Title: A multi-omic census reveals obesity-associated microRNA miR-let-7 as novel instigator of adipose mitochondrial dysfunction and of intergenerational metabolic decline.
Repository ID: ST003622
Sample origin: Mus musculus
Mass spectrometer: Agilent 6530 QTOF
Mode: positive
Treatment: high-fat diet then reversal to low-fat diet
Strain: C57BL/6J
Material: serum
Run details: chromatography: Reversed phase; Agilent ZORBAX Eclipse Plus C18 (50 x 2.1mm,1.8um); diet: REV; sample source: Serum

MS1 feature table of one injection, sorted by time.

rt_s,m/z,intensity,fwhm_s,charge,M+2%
62,287.120,8.1e2,2,-,-
62,296.815,7.9e2,4,-,-
62,461.776,7.3e2,2,-,-
62,266.850,6.8e2,6,-,-
63,188.128,4.1e3,3,-,-
63,129.077,2.5e3,3,-,-
63,402.941,1.5e3,8,-,-
63,247.128,1.5e3,3,-,-
63,347.024,1.2e3,3,-,-
63,185.041,1.1e3,2,-,-
63,380.216,8.4e2,1,-,-
63,263.008,6.9e2,3,-,-
63,104.993,6.8e2,5,-,-
63,176.164,4.1e3,3,-,-
63,141.067,2.4e3,4,-,-
63,155.055,1.4e3,5,-,-
63,208.890,1.4e3,8,-,-
63,370.746,1.2e3,3,-,-
63,369.004,1.1e3,3,-,-
63,238.854,8.8e2,2,-,-
63,324.811,6.9e2,3,-,-
63,280.841,2.0e3,6,-,-
63,64.081,1.4e3,12,-,-
63,224.878,1.3e3,3,-,-
63,340.796,1.3e3,5,-,-
63,117.109,1.1e3,2,-,-
63,369.010,7.3e2,3,-,-
64,231.047,3.3e3,3,-,-
64,222.882,2.8e3,8,-,-
64,120.987,1.8e3,3,-,-
64,180.899,1.4e3,8,-,-
64,192.034,1.1e3,2,-,-
64,456.714,1.1e3,5,-,-
64,65.019,1.1e3,10,-,-
64,277.108,7.9e2,2,-,-
64,216.922,1.9e3,4,-,-
64,282.837,1.2e3,8,-,-
64,338.798,1.1e3,5,-,-
64,225.035,3.1e3,10,-,-
64,119.016,3.1e3,3,-,-
64,398.755,1.1e3,4,-,-
64,128.106,9.0e2,4,-,-
64,159.065,7.5e2,3,-,-
64,396.758,7.3e2,3,-,-
64,178.070,7.1e2,1,-,-
65,148.090,2.1e3,5,-,-
65,158.963,1.7e3,11,-,-
65,170.090,1.3e3,3,-,-
65,271.041,1.2e3,9,-,-
65,178.119,9.4e2,6,-,-
65,259.092,7.9e2,2,-,-
65,150.112,3.1e3,3,-,-
65,191.039,2.1e3,9,-,-
65,293.169,1.2e3,3,-,-
65,465.149,1.1e3,5,-,-
65,649.874,7.9e2,3,-,-
65,172.959,7.4e2,4,-,-
65,507.951,3.5e3,3,1,72
65,511.984,2.7e3,4,-,-
65,148.094,2.2e3,3,-,-
65,572.097,2.0e3,3,-,-
65,471.976,1.4e3,3,-,-
65,529.933,1.3e3,3,-,-
65,623.867,1.3e3,3,-,-
65,130.119,1.1e3,3,-,-
65,106.197,9.3e2,7,-,-
65,705.803,7.5e2,3,-,-
65,645.854,6.9e2,1,-,-
65,328.997,6.9e2,5,-,-
66,136.056,3.8e3,2,-,-
66,739.096,2.7e3,2,-,-
66,156.075,2.5e3,5,-,-
66,717.115,2.4e3,3,1,-
66,567.911,1.6e3,3,-,-
66,529.938,1.6e3,4,-,-
66,142.048,1.3e3,2,-,-
66,695.133,1.3e3,3,-,-
66,591.925,1.2e3,3,-,-
66,465.976,1.2e3,7,-,-
66,134.114,9.6e2,2,-,-
66,539.030,7.7e2,3,-,-
66,709.838,7.4e2,2,-,-
66,881.014,6.7e2,3,-,-
66,761.077,2.8e3,2,1,-
66,490.004,1.9e3,4,-,-
66,533.967,1.9e3,3,-,-
66,414.016,1.9e3,4,-,-
66,106.170,1.6e3,5,-,-
66,565.910,1.3e3,3,-,-
66,531.931,1.3e3,3,-,-
66,217.117,1.2e3,2,-,-
66,460.020,1.1e3,3,-,-
66,567.904,1.1e3,4,-,-
66,170.030,1.1e3,2,-,-
66,625.862,1.0e3,3,-,-
66,484.273,9.5e2,5,-,-
66,450.994,8.9e2,3,-,-
66,821.034,7.4e2,2,-,-
66,517.990,7.0e2,2,-,-
66,212.103,2.4e3,4,-,-
66,707.823,8.7e2,4,-,-
66,186.074,7.5e2,2,-,-
66,258.107,7.0e2,4,-,-
67,90.977,2.3e3,7,-,-
67,165.013,2.1e3,7,-,-
67,208.894,1.1e3,4,-,-
67,372.056,1.0e3,4,-,-
67,525.928,7.4e2,3,-,-
67,107.089,2.0e3,7,-,-
67,527.972,9.7e2,2,-,-
67,430.005,9.5e2,2,-,-
67,468.005,9.3e2,4,-,-
67,378.931,7.3e2,3,-,-
67,349.168,2.8e3,2,-,-
67,487.179,2.4e3,3,1,-
67,174.086,1.1e3,3,-,-
67,198.864,1.1e3,12,-,-
67,320.966,8.6e2,2,-,-
67,324.035,7.7e2,2,-,-
67,583.884,7.5e2,3,-,-
68,282.049,2.6e3,3,-,-
68,247.165,1.5e3,2,-,-
68,375.163,1.1e3,3,-,-
68,197.052,8.3e2,4,-,-
68,755.091,8.1e2,4,-,-
68,733.104,7.0e2,4,-,-
68,192.032,3.9e3,4,-,-
68,136.060,3.7e3,2,-,-
68,548.041,9.7e2,2,-,-
68,104.190,7.6e2,3,-,-
68,174.148,1.0e3,2,-,-
69,236.997,1.9e3,3,-,-
69,570.012,1.1e3,3,-,-
69,342.906,7.4e2,2,-,-
69,248.114,3.3e3,2,-,-
69,190.946,1.5e3,2,-,-
69,298.947,1.3e3,3,-,-
69,375.053,1.3e3,2,-,-
69,224.127,7.9e2,2,-,-
69,152.057,1.6e3,3,-,-
69,334.995,1.4e3,3,-,-
69,216.947,1.3e3,2,-,-
69,215.017,1.2e3,6,-,-
70,258.933,2.4e3,4,-,-
70,148.961,1.6e3,3,-,-
70,194.966,1.4e3,3,-,-
70,215.020,1.3e3,4,-,-
70,157.011,1.2e3,3,-,-
70,588.087,1.1e3,4,-,-
70,564.026,1.1e3,3,-,-
70,586.007,9.9e2,4,-,-
70,150.995,9.8e2,3,-,-
70,381.040,9.7e2,3,-,-
70,527.979,9.6e2,2,-,-
70,286.138,9.0e2,2,-,-
70,505.997,8.8e2,5,-,-
70,310.977,8.6e2,2,-,-
70,235.993,7.2e2,3,-,-
70,101.061,1.9e3,2,-,-
70,214.016,1.1e3,2,-,-
70,332.876,8.3e2,2,-,-
70,342.910,7.2e2,2,-,-
70,588.094,7.0e2,4,-,-
70,549.957,7.0e2,3,-,-
70,182.114,6.9e2,2,-,-
70,204.056,2.0e3,4,-,-
70,161.273,9.3e2,2,-,-
70,694.141,7.9e2,17,-,-
70,409.024,7.6e2,7,-,-
71,246.107,8.3e2,4,-,-
71,241.078,1.3e3,3,-,-
71,430.009,1.2e3,3,-,-
71,376.928,8.0e2,2,-,-
71,189.124,3.5e3,4,-,-
71,219.098,3.3e3,3,-,-
71,211.107,1.6e3,2,-,-
71,241.080,1.3e3,3,-,-
71,318.057,9.0e2,2,-,-
72,220.013,2.6e3,3,-,-
72,55.055,2.0e3,3,-,-
72,279.966,9.0e2,2,-,-
72,337.925,8.2e2,3,-,-
72,320.132,7.1e2,3,-,-
72,944.997,7.1e2,20,-,-
72,220.009,3.1e3,3,-,-
72,243.097,7.8e2,4,-,-
73,146.095,2.5e3,2,-,-
73,178.025,9.5e2,3,-,-
73,173.092,8.7e2,2,-,-
73,170.043,1.9e3,4,-,-
73,251.160,1.7e3,3,-,-
73,245.081,1.0e3,7,-,-
73,222.008,9.6e2,3,-,-
73,209.092,9.1e2,2,-,-
73,180.896,7.7e2,2,-,-
73,289.042,1.3e3,6,-,-
73,176.115,1.1e3,4,-,-
73,959.957,8.4e2,5,-,-
73,167.015,7.0e2,4,-,-
74,214.026,1.7e3,3,-,-
74,245.075,1.2e3,8,-,-
74,271.038,7.5e2,2,-,-
74,182.983,1.1e3,8,-,-
74,198.861,1.0e3,5,-,-
74,178.120,7.2e2,9,-,-
74,212.974,1.6e3,4,-,-
74,177.025,1.4e3,4,-,-
74,204.058,1.2e3,4,-,-
74,178.991,8.9e2,2,-,-
74,310.946,8.8e2,3,-,-
74,303.122,7.5e2,2,-,-
75,289.136,3.7e3,3,-,-
75,90.056,1.8e3,4,-,-
75,145.051,1.3e3,6,-,-
75,441.111,1.1e3,4,-,-
75,276.018,7.0e2,4,-,-
75,172.037,3.1e3,4,-,-
75,336.125,1.1e3,5,-,-
75,206.894,8.4e2,3,-,-
75,216.018,7.9e2,2,-,-
75,206.968,7.6e2,5,-,-
75,115.051,3.5e3,4,-,-
75,203.139,2.3e3,3,-,-
75,357.212,1.6e3,7,-,-
75,163.115,1.5e3,5,-,-
75,225.035,1.2e3,8,-,-
75,224.127,1.1e3,6,-,-
75,269.073,9.1e2,5,-,-
75,171.015,8.0e2,3,-,-
76,120.088,1.4e3,2,-,-
76,212.978,1.1e3,2,-,-
76,324.102,1.8e3,3,-,-
76,333.179,1.3e3,3,-,-
76,178.122,1.1e3,7,-,-
76,359.166,9.3e2,3,-,-
76,180.898,8.6e2,5,-,-
76,194.117,7.5e2,5,-,-
76,139.050,3.7e3,2,-,-
76,164.092,2.1e3,6,-,-
76,341.156,1.9e3,3,1,-
76,345.178,1.8e3,2,-,-
76,222.881,1.0e3,9,-,-
77,86.096,1.7e3,2,-,-
77,113.051,1.1e3,3,-,-
77,192.029,8.4e2,1,-,-
77,265.022,7.1e2,5,-,-
77,216.922,7.0e2,4,-,-
77,211.069,3.5e3,4,-,-
77,196.097,9.9e2,3,-,-
77,64.080,9.8e2,5,-,-
77,189.088,9.0e2,4,-,-
77,107.090,1.3e3,8,-,-
77,135.000,7.2e2,3,-,-
77,162.211,7.2e2,2,-,-
77,105.110,6.8e2,3,-,-
78,169.065,3.0e3,2,-,-
78,130.007,1.3e3,5,-,-
78,121.140,3.8e3,22,-,-
78,140.031,2.3e3,3,-,-
78,162.013,4.1e3,3,-,-
78,100.076,2.6e3,15,-,-
78,158.963,2.4e3,5,-,-
78,383.118,1.1e3,3,-,-
78,177.985,7.0e2,1,-,-
79,165.014,3.9e3,2,-,-
79,158.003,2.7e3,8,-,-
79,275.158,2.0e3,1,-,-
79,126.019,1.7e3,6,-,-
79,102.013,1.2e3,7,-,-
79,923.218,7.6e2,1,-,-
79,270.959,3.6e3,3,-,-
79,113.035,2.5e3,2,-,-
79,182.986,1.9e3,7,-,-
79,220.117,1.7e3,2,-,-
79,280.990,9.1e2,4,-,-
80,315.999,3.0e3,2,-,-
80,144.099,2.6e3,4,-,-
80,272.954,1.1e3,2,-,-
80,460.967,8.5e2,2,-,-
80,571.037,2.8e3,1,-,-
80,144.101,2.7e3,3,-,-
80,294.016,2.4e3,4,-,-
80,310.973,2.3e3,3,-,-
80,286.141,1.9e3,2,-,-
80,282.122,1.5e3,2,-,-
80,593.019,1.4e3,1,-,-
80,177.087,8.7e2,2,-,-
80,338.014,8.6e2,3,-,-
80,894.369,7.1e2,2,-,-
80,457.025,6.8e2,2,-,-
80,198.038,3.3e3,2,-,-
80,157.012,2.1e3,2,-,-
80,447.686,1.5e3,1,-,-
80,258.108,1.3e3,4,-,-
80,269.017,1.2e3,2,-,-
80,345.994,1.1e3,2,-,-
80,158.040,9.2e2,2,-,-
80,500.976,8.6e2,3,-,-
80,102.127,8.4e2,2,-,-
80,290.998,8.1e2,3,-,-
80,178.987,7.8e2,5,-,-
80,426.064,7.0e2,2,-,-
81,351.999,2.2e3,1,-,-
81,309.034,1.1e3,2,-,-
81,303.031,3.4e3,2,-,-
81,325.015,1.4e3,2,-,-
81,332.965,9.1e2,2,-,-
81,578.119,2.1e3,2,-,-
81,247.018,1.6e3,2,-,-
81,150.980,1.2e3,3,-,-
81,190.116,1.1e3,3,-,-
81,192.963,9.8e2,2,-,-
82,233.985,2.3e3,2,-,-
82,125.986,1.8e3,12,-,-
82,143.116,1.4e3,2,-,-
82,373.049,8.0e2,2,-,-
82,133.927,7.6e2,14,-,-
82,61.011,2.6e3,2,-,-
82,160.132,2.2e3,8,-,-
82,126.021,2.1e3,6,-,-
82,365.057,2.0e3,2,-,-
82,309.115,2.0e3,2,-,-
82,404.174,1.3e3,3,1,-
82,313.973,1.2e3,2,-,-
82,600.094,9.9e2,2,-,-
82,198.082,9.2e2,2,-,-
82,253.978,7.6e2,3,-,-
82,63.045,1.9e3,3,-,-
82,364.062,1.2e3,3,-,-
82,176.999,1.1e3,1,-,-
83,91.039,4.1e3,2,-,-
83,98.985,2.6e3,4,-,-
83,134.077,2.3e3,3,-,-
83,140.069,1.5e3,2,-,-
83,186.078,1.2e3,5,-,-
83,81.521,1.2e3,4,-,-
83,273.086,1.2e3,1,-,-
83,114.999,6.9e2,5,-,-
83,120.066,1.6e3,12,-,-
83,357.213,1.1e3,5,-,-
83,113.963,7.9e2,12,-,-
83,246.057,7.5e2,3,-,-
83,81.938,7.1e2,2,-,-
83,472.990,1.6e3,1,-,-
83,74.061,1.6e3,2,-,-
83,356.952,1.1e3,6,-,-
83,405.025,1.1e3,2,-,-
83,231.991,8.2e2,1,-,-
83,154.973,7.0e2,3,-,-
83,687.001,6.9e2,4,-,-
84,117.071,1.2e3,2,-,-
84,680.986,9.7e2,3,-,-
84,398.063,7.4e2,3,-,-
84,413.107,7.4e2,5,-,-
84,242.987,6.9e2,2,-,-
84,252.972,4.2e3,4,-,-
84,548.975,2.0e3,3,-,-
84,879.023,1.9e3,3,1,42
84,334.969,1.7e3,4,-,-
84,142.087,1.2e3,2,-,-
84,176.108,1.2e3,4,-,-
84,910.967,7.1e2,3,-,-
84,139.003,4.0e3,2,-,-
84,423.008,3.5e3,3,-,-
84,157.014,3.3e3,3,-,-
84,274.093,3.0e3,3,-,-
84,431.008,2.5e3,3,-,-
84,674.970,2.4e3,2,-,-
84,444.996,2.3e3,3,-,-
84,232.989,2.0e3,2,-,-
84,645.017,2.0e3,2,-,-
84,111.007,1.7e3,3,-,-
84,136.507,1.7e3,4,-,-
84,315.087,1.1e3,3,-,-
84,176.103,1.1e3,3,-,-
84,436.988,9.2e2,1,-,-
84,491.087,8.5e2,3,-,-
84,520.981,8.2e2,3,-,-
84,335.975,8.2e2,6,-,-
84,599.045,7.6e2,2,-,-
84,433.980,7.4e2,3,-,-
84,673.965,7.0e2,2,-,-
84,442.980,6.9e2,2,-,-
84,187.104,6.8e2,3,-,-
85,294.102,3.0e3,2,-,-
85,637.017,2.4e3,3,-,-
85,469.104,2.2e3,2,-,-
85,901.004,1.4e3,2,-,-
85,408.037,1.4e3,2,-,-
85,415.967,1.1e3,2,-,-
85,43.019,9.5e2,3,-,-
85,118.175,9.4e2,10,-,-
85,859.016,7.5e2,2,1,-
85,460.962,3.6e3,3,-,-
85,212.009,3.3e3,3,-,-
85,466.981,2.0e3,3,-,-
85,238.006,2.0e3,3,-,-
85,158.154,1.8e3,2,-,-
85,623.028,1.4e3,3,-,-
85,654.968,8.4e2,2,-,-
